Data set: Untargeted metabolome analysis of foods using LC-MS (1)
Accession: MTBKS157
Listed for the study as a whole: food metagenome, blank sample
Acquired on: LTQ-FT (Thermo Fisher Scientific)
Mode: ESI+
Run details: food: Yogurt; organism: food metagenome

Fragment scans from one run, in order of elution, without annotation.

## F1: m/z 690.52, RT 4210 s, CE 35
378.938 <22>; 522.517 <33>; 533.994 <100>; 541.413 <18>; 624.739 <63>; 627.843 <21>; 649.533 <24>; 652.152 <49>; 654.456 <24>; 672.347 <80>

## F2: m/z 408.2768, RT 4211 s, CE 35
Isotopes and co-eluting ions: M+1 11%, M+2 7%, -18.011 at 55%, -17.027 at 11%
211.180 <16>; 229.116 <22>; 258.853 <19>; 337.337 <36>; 341.245 <18>; 361.974 <24>; 372.449 <13>; 373.238 <16>; 390.311 <100>; 391.325 <27>

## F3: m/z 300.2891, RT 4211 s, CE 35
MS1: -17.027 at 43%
282.292 <100>; 283.182 <5>

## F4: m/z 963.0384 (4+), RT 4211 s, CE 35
934.114 <13>; 1839.357 <29>; 1863.624 <100>; 1909.482 <22>; 1919.928 <31>; 1952.001 <14>; 1955.459 <41>; 1961.769 <25>; 1969.443 <30>; 1993.040 <15>

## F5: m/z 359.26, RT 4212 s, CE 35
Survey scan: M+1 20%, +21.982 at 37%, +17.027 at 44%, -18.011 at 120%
132.945 <3>; 187.073 <2>; 207.063 <5>; 247.297 <4>; 251.162 <12>; 265.219 <7>; 313.368 <4>; 323.326 <5>; 341.285 <100>; 342.361 <3>

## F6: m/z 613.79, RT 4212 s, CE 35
341.321 <56>; 507.290 <37>; 553.152 <100>; 564.306 <42>; 569.068 <21>; 596.199 <24>

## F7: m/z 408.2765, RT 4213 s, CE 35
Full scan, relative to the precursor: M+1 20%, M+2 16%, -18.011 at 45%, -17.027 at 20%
178.875 <23>; 240.922 <31>; 250.113 <37>; 312.074 <9>; 341.320 <54>; 359.236 <38>; 374.294 <14>; 376.961 <10>; 390.423 <100>; 391.393 <38>

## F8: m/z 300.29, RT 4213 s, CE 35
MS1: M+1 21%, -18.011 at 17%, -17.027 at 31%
265.046 <2>; 268.982 <5>; 282.301 <100>; 283.260 <5>

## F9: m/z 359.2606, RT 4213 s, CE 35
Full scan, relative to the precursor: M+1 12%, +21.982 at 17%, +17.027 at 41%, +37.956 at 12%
133.145 <3>; 201.182 <4>; 237.085 <7>; 247.178 <4>; 251.251 <24>; 265.152 <9>; 282.119 <3>; 318.053 <4>; 323.231 <7>; 341.227 <100>

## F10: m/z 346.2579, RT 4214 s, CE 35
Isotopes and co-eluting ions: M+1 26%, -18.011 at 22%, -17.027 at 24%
197.175 <20>; 201.136 <31>; 221.168 <28>; 235.171 <35>; 241.224 <35>; 275.225 <71>; 286.848 <22>; 310.854 <38>; 328.216 <100>; 329.219 <42>

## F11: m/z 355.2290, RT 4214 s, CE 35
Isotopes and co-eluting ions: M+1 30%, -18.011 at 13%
231.051 <2>; 270.291 <2>; 315.684 <6>; 321.322 <5>; 339.357 <100>

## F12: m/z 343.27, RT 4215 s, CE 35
255.114 <2>; 307.154 <3>; 325.246 <100>

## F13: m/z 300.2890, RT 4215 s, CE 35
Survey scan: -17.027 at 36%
282.290 <100>; 283.371 <3>

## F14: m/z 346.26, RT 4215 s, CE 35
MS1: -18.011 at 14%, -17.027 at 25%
137.114 <28>; 207.026 <48>; 227.244 <44>; 275.305 <79>; 293.204 <56>; 297.173 <36>; 311.042 <33>; 327.854 <28>; 329.142 <100>; 337.246 <42>

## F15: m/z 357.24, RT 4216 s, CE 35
135.055 <2>; 161.082 <4>; 214.843 <3>; 245.289 <2>; 271.265 <2>; 315.955 <13>; 321.178 <8>; 336.673 <3>; 339.326 <100>; 348.161 <2>

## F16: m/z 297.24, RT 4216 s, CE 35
197.253 <3>; 209.203 <3>; 211.136 <3>; 239.006 <3>; 244.231 <3>; 248.139 <3>; 251.273 <14>; 260.960 <6>; 279.214 <100>; 287.688 <4>

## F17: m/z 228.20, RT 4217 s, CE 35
97.062 <2>; 108.951 <3>; 147.024 <6>; 151.122 <4>; 175.034 <48>; 193.057 <100>; 210.169 <40>; 211.129 <83>

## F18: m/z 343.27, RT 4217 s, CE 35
307.154 <4>; 307.989 <3>; 325.221 <100>; 326.201 <2>

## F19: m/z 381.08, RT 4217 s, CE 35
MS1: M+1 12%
223.219 <13>; 237.040 <5>; 293.185 <15>; 320.102 <7>; 321.346 <12>; 329.716 <8>; 334.289 <7>; 345.075 <7>; 362.220 <37>; 363.345 <100>

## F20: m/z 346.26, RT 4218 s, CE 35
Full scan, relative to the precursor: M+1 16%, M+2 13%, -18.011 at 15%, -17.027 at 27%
189.198 <19>; 253.130 <24>; 275.307 <48>; 293.146 <16>; 297.209 <27>; 311.102 <31>; 315.067 <27>; 328.250 <100>; 329.003 <48>; 338.003 <17>

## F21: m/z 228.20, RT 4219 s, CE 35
97.102 <3>; 108.996 <3>; 135.042 <2>; 147.037 <3>; 151.147 <3>; 175.005 <55>; 186.854 <4>; 193.090 <100>; 210.189 <45>; 211.150 <82>

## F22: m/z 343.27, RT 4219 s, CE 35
247.169 <2>; 307.245 <3>; 325.300 <100>

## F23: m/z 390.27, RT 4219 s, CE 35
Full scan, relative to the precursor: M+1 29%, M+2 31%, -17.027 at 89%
177.229 <4>; 199.108 <3>; 284.324 <5>; 287.709 <3>; 339.782 <4>; 341.304 <100>; 355.055 <49>; 359.220 <19>; 371.841 <6>; 373.245 <27>

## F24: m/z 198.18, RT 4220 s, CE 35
82.969 <54>; 93.106 <21>; 95.021 <31>; 97.020 <100>; 107.053 <37>; 114.069 <22>; 121.013 <31>; 125.110 <17>; 177.122 <16>; 180.083 <33>

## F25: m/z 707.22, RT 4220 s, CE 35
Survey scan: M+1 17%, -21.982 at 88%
365.255 <100>; 512.730 <10>; 536.390 <14>; 615.586 <6>; 650.857 <11>; 660.894 <5>; 670.255 <6>; 671.348 <6>; 691.315 <20>; 697.533 <10>

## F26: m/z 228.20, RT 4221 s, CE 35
97.065 <2>; 109.012 <3>; 129.110 <3>; 134.948 <2>; 151.088 <3>; 155.018 <2>; 175.150 <51>; 193.099 <100>; 210.168 <52>; 211.167 <91>

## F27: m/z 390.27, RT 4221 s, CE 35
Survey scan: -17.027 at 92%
181.208 <2>; 255.222 <3>; 282.042 <3>; 323.263 <3>; 341.254 <100>; 349.209 <9>; 355.149 <51>; 359.246 <13>; 372.351 <24>; 373.163 <21>

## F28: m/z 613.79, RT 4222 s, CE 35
359.017 <47>; 398.720 <42>; 433.199 <51>; 471.905 <91>; 483.305 <57>; 564.305 <71>; 595.261 <95>; 596.188 <68>; 596.835 <83>; 604.743 <100>

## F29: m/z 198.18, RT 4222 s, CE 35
79.016 <36>; 82.926 <96>; 96.945 <100>; 99.903 <68>; 106.976 <82>; 111.038 <46>; 113.892 <42>; 121.024 <72>; 125.022 <40>; 163.173 <46>

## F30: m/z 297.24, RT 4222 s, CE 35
197.104 <6>; 203.079 <5>; 221.208 <3>; 237.270 <5>; 239.004 <15>; 251.101 <6>; 257.027 <4>; 279.143 <100>; 279.950 <4>; 288.193 <10>

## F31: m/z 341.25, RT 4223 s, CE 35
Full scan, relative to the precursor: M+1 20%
149.081 <3>; 187.023 <5>; 203.196 <3>; 247.312 <10>; 251.124 <3>; 252.753 <3>; 285.237 <3>; 295.271 <3>; 313.335 <3>; 323.277 <100>

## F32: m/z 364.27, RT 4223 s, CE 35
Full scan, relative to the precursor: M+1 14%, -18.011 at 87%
165.031 <13>; 185.090 <8>; 251.306 <6>; 277.296 <16>; 278.099 <6>; 287.006 <22>; 305.208 <100>; 322.662 <7>; 346.264 <72>; 347.214 <69>

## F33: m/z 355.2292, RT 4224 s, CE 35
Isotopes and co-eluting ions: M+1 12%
199.205 <4>; 203.161 <3>; 225.166 <6>; 243.233 <4>; 267.239 <3>; 313.323 <10>; 313.952 <31>; 331.744 <3>; 336.758 <12>; 337.387 <100>

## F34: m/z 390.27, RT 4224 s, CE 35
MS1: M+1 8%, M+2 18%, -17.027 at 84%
179.035 <3>; 302.207 <3>; 322.992 <5>; 341.174 <100>; 348.972 <3>; 354.975 <52>; 359.316 <9>; 368.980 <5>; 372.665 <19>; 373.375 <4>

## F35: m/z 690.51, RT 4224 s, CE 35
381.185 <37>; 510.209 <31>; 543.137 <100>; 573.729 <48>; 604.132 <40>; 618.763 <28>; 630.454 <33>; 652.544 <56>; 654.816 <43>; 672.532 <30>

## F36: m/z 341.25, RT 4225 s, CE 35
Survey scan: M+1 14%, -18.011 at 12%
231.173 <3>; 281.224 <2>; 287.248 <2>; 323.259 <100>; 323.954 <2>

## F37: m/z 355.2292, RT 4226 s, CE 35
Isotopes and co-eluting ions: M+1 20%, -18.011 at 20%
134.956 <3>; 193.211 <3>; 239.053 <4>; 283.288 <3>; 297.137 <6>; 313.273 <12>; 314.022 <11>; 319.239 <7>; 331.243 <6>; 337.279 <100>

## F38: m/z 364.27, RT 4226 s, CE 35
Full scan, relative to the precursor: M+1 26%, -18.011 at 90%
132.859 <8>; 135.168 <10>; 137.176 <8>; 279.106 <8>; 287.013 <15>; 305.200 <100>; 314.946 <23>; 328.749 <18>; 333.013 <7>; 347.228 <40>

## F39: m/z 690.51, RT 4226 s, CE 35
368.229 <65>; 483.247 <100>; 485.117 <67>; 498.088 <62>; 525.001 <91>; 556.075 <58>; 571.929 <45>; 636.203 <53>; 643.635 <51>; 672.893 <98>

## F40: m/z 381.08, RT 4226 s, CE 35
220.192 <10>; 254.319 <7>; 283.293 <8>; 323.226 <10>; 325.212 <11>; 335.104 <9>; 340.087 <11>; 354.152 <7>; 362.168 <9>; 363.249 <100>

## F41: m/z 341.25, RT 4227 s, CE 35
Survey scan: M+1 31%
146.994 <3>; 205.068 <3>; 247.214 <6>; 305.283 <3>; 323.269 <100>

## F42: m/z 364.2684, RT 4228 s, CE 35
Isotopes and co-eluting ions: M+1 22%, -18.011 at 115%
202.799 <6>; 225.138 <8>; 274.104 <17>; 278.968 <10>; 292.838 <7>; 305.184 <100>; 315.032 <11>; 323.254 <9>; 346.198 <32>; 347.203 <61>

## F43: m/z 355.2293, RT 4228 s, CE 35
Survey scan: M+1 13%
207.025 <2>; 243.223 <3>; 297.293 <2>; 309.202 <3>; 313.762 <27>; 319.306 <8>; 327.231 <4>; 337.217 <100>

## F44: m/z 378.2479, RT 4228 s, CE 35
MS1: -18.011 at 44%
154.988 <49>; 183.060 <23>; 187.168 <24>; 213.171 <18>; 237.034 <23>; 248.130 <21>; 269.328 <29>; 357.762 <20>; 361.237 <100>; 369.237 <18>

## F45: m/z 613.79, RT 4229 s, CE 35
269.208 <25>; 343.335 <39>; 371.222 <23>; 442.119 <37>; 486.585 <31>; 524.545 <30>; 529.647 <33>; 539.419 <29>; 554.432 <31>; 595.302 <100>

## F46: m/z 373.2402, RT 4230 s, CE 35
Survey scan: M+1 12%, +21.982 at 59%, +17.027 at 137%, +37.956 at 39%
134.999 <10>; 194.773 <4>; 225.110 <6>; 253.165 <6>; 268.044 <7>; 279.186 <20>; 299.205 <7>; 337.353 <9>; 355.208 <100>; 356.245 <7>

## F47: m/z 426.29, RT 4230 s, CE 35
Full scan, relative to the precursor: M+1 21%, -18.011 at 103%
162.976 <26>; 275.270 <27>; 365.124 <30>; 368.654 <26>; 380.259 <14>; 385.219 <35>; 390.177 <14>; 408.117 <100>; 409.380 <38>; 417.899 <16>

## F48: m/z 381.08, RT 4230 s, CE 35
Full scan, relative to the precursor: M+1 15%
189.005 <6>; 195.023 <5>; 207.094 <6>; 301.314 <5>; 309.102 <5>; 321.118 <9>; 323.052 <7>; 349.048 <7>; 362.256 <12>; 363.357 <100>

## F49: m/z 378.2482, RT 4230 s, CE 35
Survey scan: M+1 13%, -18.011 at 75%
123.100 <25>; 144.937 <20>; 161.027 <41>; 229.132 <34>; 288.933 <21>; 329.339 <51>; 342.897 <21>; 359.339 <24>; 360.218 <100>; 361.152 <84>

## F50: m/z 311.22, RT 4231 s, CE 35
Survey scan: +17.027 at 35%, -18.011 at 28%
153.016 <2>; 195.066 <6>; 225.053 <2>; 241.004 <3>; 251.012 <3>; 253.121 <6>; 265.243 <3>; 275.239 <11>; 283.199 <2>; 293.228 <100>

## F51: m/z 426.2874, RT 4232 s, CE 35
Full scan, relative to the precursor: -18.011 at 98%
184.924 <14>; 250.006 <13>; 310.247 <15>; 334.758 <30>; 353.359 <16>; 372.876 <11>; 377.384 <11>; 384.950 <25>; 408.167 <100>; 409.205 <31>

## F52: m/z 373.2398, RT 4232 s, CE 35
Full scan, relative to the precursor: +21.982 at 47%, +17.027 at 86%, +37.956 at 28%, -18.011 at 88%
172.820 <7>; 197.062 <14>; 218.862 <5>; 258.201 <7>; 263.180 <16>; 279.125 <64>; 281.160 <30>; 327.723 <8>; 355.150 <100>; 355.930 <34>

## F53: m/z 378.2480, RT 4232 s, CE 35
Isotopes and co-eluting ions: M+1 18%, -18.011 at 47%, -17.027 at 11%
163.999 <25>; 168.918 <15>; 173.167 <20>; 225.216 <37>; 273.108 <30>; 329.154 <30>; 343.058 <64>; 347.210 <16>; 360.008 <64>; 361.105 <100>

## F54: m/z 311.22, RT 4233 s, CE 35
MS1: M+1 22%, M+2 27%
139.073 <2>; 181.048 <5>; 209.146 <2>; 237.106 <2>; 253.212 <6>; 275.287 <7>; 283.256 <3>; 293.266 <100>

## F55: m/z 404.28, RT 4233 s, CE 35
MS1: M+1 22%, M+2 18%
252.223 <2>; 337.219 <53>; 341.274 <9>; 355.208 <100>; 369.292 <3>; 373.299 <6>; 386.140 <5>; 387.191 <8>

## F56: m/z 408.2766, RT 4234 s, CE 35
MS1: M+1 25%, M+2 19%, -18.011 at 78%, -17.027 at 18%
297.358 <30>; 337.408 <33>; 341.372 <31>; 355.083 <42>; 373.237 <43>; 376.676 <33>; 379.015 <31>; 390.267 <100>; 391.211 <96>; 394.006 <42>

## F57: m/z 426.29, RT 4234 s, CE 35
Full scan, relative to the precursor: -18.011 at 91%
124.892 <12>; 145.001 <13>; 199.110 <17>; 225.024 <16>; 357.343 <11>; 359.133 <15>; 380.304 <56>; 398.664 <20>; 408.021 <100>; 408.868 <23>

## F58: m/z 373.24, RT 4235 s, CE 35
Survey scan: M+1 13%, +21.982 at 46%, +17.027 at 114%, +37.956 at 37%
172.844 <4>; 239.168 <4>; 265.261 <5>; 272.222 <7>; 281.016 <10>; 301.066 <5>; 311.220 <5>; 337.275 <18>; 337.976 <6>; 355.292 <100>

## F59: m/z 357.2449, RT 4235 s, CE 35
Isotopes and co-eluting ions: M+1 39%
183.120 <4>; 211.106 <4>; 251.215 <23>; 267.254 <4>; 310.086 <4>; 312.956 <4>; 315.367 <8>; 323.297 <10>; 328.157 <6>; 341.257 <100>

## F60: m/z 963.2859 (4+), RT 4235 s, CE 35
1836.205 <26>; 1937.440 <100>; 1948.067 <28>; 1955.530 <29>; 1963.457 <39>; 1967.936 <35>; 1971.210 <30>; 1991.188 <29>; 1992.674 <55>; 1996.471 <41>

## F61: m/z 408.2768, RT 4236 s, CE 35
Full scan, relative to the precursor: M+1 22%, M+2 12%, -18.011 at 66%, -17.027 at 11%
295.321 <12>; 307.985 <13>; 323.399 <19>; 337.275 <19>; 341.140 <43>; 355.281 <16>; 359.332 <31>; 367.155 <14>; 390.250 <100>; 391.177 <20>

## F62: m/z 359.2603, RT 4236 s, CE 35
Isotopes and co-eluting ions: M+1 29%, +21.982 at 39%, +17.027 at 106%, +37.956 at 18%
149.151 <4>; 150.889 <4>; 241.257 <3>; 247.215 <6>; 250.949 <11>; 265.269 <9>; 323.345 <10>; 328.150 <5>; 341.312 <100>; 350.351 <3>

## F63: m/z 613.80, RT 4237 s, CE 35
317.308 <41>; 322.201 <28>; 383.247 <29>; 473.232 <26>; 480.789 <26>; 516.267 <52>; 565.413 <40>; 569.713 <100>; 576.661 <63>; 595.336 <31>

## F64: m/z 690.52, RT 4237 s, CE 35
461.318 <32>; 517.323 <84>; 630.251 <66>; 657.454 <91>; 665.451 <63>; 673.093 <100>

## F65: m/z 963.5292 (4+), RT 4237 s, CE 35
1137.080 <19>; 1916.462 <93>; 1928.872 <77>; 1957.105 <25>; 1966.752 <17>; 1974.371 <36>; 1977.530 <55>; 1978.638 <16>; 1980.513 <18>; 1989.868 <100>

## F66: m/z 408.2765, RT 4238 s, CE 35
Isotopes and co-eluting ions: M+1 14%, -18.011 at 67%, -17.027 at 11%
203.100 <18>; 205.000 <22>; 319.355 <29>; 333.086 <21>; 337.231 <47>; 338.119 <45>; 362.095 <27>; 372.789 <62>; 377.079 <22>; 390.675 <100>

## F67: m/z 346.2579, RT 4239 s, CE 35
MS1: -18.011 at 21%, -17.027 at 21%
183.126 <31>; 189.151 <34>; 207.252 <32>; 211.182 <36>; 275.266 <85>; 297.213 <47>; 310.965 <47>; 327.393 <45>; 328.152 <100>; 328.913 <60>

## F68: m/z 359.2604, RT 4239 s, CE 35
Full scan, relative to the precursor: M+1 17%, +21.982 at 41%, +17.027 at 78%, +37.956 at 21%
224.906 <2>; 226.770 <3>; 245.048 <5>; 251.124 <15>; 310.218 <6>; 312.167 <3>; 324.290 <3>; 328.073 <4>; 341.261 <100>; 341.869 <2>

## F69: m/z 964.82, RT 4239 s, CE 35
797.679 <40>; 798.843 <53>; 837.604 <33>; 863.663 <35>; 868.302 <22>; 878.836 <27>; 901.274 <100>; 920.439 <24>; 934.721 <40>; 935.339 <43>

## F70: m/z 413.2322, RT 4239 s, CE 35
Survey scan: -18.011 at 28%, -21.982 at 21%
269.079 <20>; 297.182 <13>; 311.218 <10>; 313.297 <10>; 325.131 <12>; 341.312 <12>; 353.205 <16>; 367.264 <18>; 395.308 <100>; 396.127 <11>

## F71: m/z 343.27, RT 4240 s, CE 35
247.223 <3>; 325.281 <100>

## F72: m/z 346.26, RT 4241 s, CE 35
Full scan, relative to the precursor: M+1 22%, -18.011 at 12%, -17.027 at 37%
217.122 <25>; 223.193 <58>; 241.268 <26>; 275.192 <79>; 293.322 <35>; 297.207 <24>; 310.051 <47>; 315.291 <24>; 328.211 <100>; 329.148 <65>

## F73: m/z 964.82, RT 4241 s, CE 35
549.471 <42>; 863.762 <32>; 868.473 <54>; 892.866 <56>; 900.591 <40>; 906.715 <100>; 920.113 <24>; 926.250 <33>; 934.797 <42>; 946.478 <57>

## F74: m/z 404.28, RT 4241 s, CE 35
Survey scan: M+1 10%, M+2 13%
330.176 <2>; 337.212 <57>; 341.400 <4>; 355.136 <100>; 363.167 <2>; 369.177 <6>; 373.167 <9>; 386.314 <3>; 387.041 <5>

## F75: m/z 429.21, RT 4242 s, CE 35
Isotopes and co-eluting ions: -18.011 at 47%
151.884 <10>; 179.041 <11>; 186.077 <14>; 313.197 <18>; 328.926 <13>; 331.215 <20>; 341.325 <19>; 383.466 <33>; 392.026 <7>; 411.243 <100>

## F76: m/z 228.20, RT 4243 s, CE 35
97.013 <2>; 109.040 <3>; 151.107 <6>; 154.846 <3>; 169.104 <2>; 175.141 <48>; 193.081 <100>; 210.230 <42>; 211.176 <76>

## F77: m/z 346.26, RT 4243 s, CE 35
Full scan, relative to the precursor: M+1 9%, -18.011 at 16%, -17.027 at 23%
177.173 <19>; 207.122 <21>; 223.262 <23>; 249.227 <24>; 269.311 <18>; 275.185 <27>; 293.291 <20>; 297.133 <20>; 328.224 <100>; 329.205 <52>

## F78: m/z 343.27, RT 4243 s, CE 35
177.133 <2>; 307.350 <5>; 325.280 <100>

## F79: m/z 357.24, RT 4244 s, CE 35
283.073 <2>; 294.112 <4>; 321.202 <3>; 339.229 <100>

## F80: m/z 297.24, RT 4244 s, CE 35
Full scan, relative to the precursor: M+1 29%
199.211 <2>; 225.146 <3>; 233.209 <2>; 237.035 <4>; 239.145 <7>; 253.077 <2>; 261.174 <4>; 269.000 <2>; 279.190 <100>; 287.811 <3>

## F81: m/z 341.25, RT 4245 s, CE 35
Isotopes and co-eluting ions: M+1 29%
307.310 <3>; 325.224 <100>

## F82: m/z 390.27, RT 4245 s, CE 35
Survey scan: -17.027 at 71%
254.927 <8>; 312.660 <3>; 330.315 <3>; 341.186 <100>; 344.393 <4>; 345.300 <3>; 347.133 <3>; 355.121 <54>; 359.378 <7>; 373.262 <20>

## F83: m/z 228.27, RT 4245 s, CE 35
71.022 <4>; 85.009 <3>; 109.080 <2>; 129.112 <3>; 175.068 <53>; 186.894 <7>; 193.177 <100>; 210.167 <50>; 211.084 <96>

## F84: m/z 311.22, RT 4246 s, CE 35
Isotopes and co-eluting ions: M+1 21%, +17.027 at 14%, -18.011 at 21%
135.128 <6>; 223.057 <7>; 226.932 <5>; 233.085 <7>; 253.181 <16>; 257.240 <5>; 275.251 <18>; 280.698 <8>; 291.032 <6>; 293.187 <100>

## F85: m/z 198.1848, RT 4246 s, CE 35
68.963 <21>; 80.980 <37>; 82.934 <96>; 93.003 <27>; 94.967 <18>; 97.048 <100>; 114.019 <19>; 120.932 <57>; 163.124 <19>; 180.125 <34>

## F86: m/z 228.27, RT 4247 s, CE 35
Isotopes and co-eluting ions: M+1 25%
70.971 <5>; 84.956 <6>; 94.956 <5>; 133.071 <5>; 155.041 <3>; 175.171 <52>; 187.040 <7>; 193.161 <100>; 210.232 <59>; 211.173 <96>

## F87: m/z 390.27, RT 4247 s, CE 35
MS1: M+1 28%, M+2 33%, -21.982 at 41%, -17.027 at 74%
263.089 <6>; 267.138 <4>; 308.375 <4>; 330.163 <4>; 341.242 <100>; 345.302 <4>; 355.279 <70>; 358.853 <36>; 372.250 <33>; 373.035 <20>

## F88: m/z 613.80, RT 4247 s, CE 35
455.040 <36>; 483.195 <86>; 500.400 <47>; 509.987 <67>; 515.146 <39>; 531.046 <100>; 579.265 <61>; 586.492 <34>; 596.388 <58>; 604.219 <62>

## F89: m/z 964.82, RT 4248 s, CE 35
340.305 <27>; 442.225 <16>; 719.979 <20>; 731.511 <37>; 810.466 <18>; 844.429 <26>; 854.629 <45>; 902.685 <30>; 907.213 <75>; 934.796 <100>

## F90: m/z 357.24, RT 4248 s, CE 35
146.971 <2>; 186.012 <2>; 211.163 <2>; 240.082 <2>; 245.293 <4>; 263.316 <3>; 321.202 <12>; 339.311 <100>

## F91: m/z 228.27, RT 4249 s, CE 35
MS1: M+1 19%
84.901 <6>; 98.878 <3>; 108.928 <3>; 175.127 <54>; 187.013 <5>; 193.121 <87>; 210.151 <39>; 211.174 <100>

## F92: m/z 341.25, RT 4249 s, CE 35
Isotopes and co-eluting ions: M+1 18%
231.081 <2>; 247.261 <6>; 305.260 <3>; 323.242 <100>

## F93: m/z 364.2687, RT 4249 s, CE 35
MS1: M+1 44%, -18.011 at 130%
147.134 <10>; 175.053 <13>; 202.862 <11>; 212.881 <11>; 277.276 <9>; 286.973 <12>; 305.164 <100>; 329.176 <10>; 346.133 <53>; 347.203 <98>

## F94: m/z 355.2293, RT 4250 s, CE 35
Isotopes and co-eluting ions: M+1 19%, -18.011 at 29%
225.281 <4>; 309.124 <2>; 313.756 <28>; 319.365 <3>; 337.281 <100>; 346.239 <3>

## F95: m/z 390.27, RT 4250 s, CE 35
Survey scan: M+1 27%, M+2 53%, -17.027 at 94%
304.882 <7>; 312.811 <5>; 323.331 <8>; 337.346 <9>; 341.293 <100>; 347.326 <6>; 355.107 <93>; 358.780 <21>; 372.348 <21>; 373.104 <67>

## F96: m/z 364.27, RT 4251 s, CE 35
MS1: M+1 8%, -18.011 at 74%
175.112 <12>; 199.189 <8>; 202.903 <11>; 245.003 <21>; 295.212 <12>; 305.091 <85>; 315.151 <17>; 328.823 <9>; 346.230 <37>; 347.231 <100>

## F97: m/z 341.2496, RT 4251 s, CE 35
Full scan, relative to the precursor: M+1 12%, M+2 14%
120.992 <2>; 147.021 <2>; 247.295 <3>; 323.297 <100>

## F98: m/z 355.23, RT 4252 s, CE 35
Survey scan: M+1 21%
245.008 <2>; 255.241 <2>; 261.087 <3>; 313.295 <7>; 313.903 <18>; 337.234 <100>; 338.203 <4>; 345.816 <3>

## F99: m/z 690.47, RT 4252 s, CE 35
398.283 <12>; 423.463 <12>; 482.386 <13>; 493.128 <49>; 500.283 <21>; 628.969 <12>; 646.303 <100>; 672.390 <72>; 673.029 <26>; 680.710 <45>

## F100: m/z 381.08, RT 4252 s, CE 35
222.910 <7>; 238.162 <6>; 251.255 <9>; 263.114 <9>; 279.150 <7>; 293.277 <7>; 321.185 <8>; 323.294 <10>; 347.126 <7>; 363.282 <100>
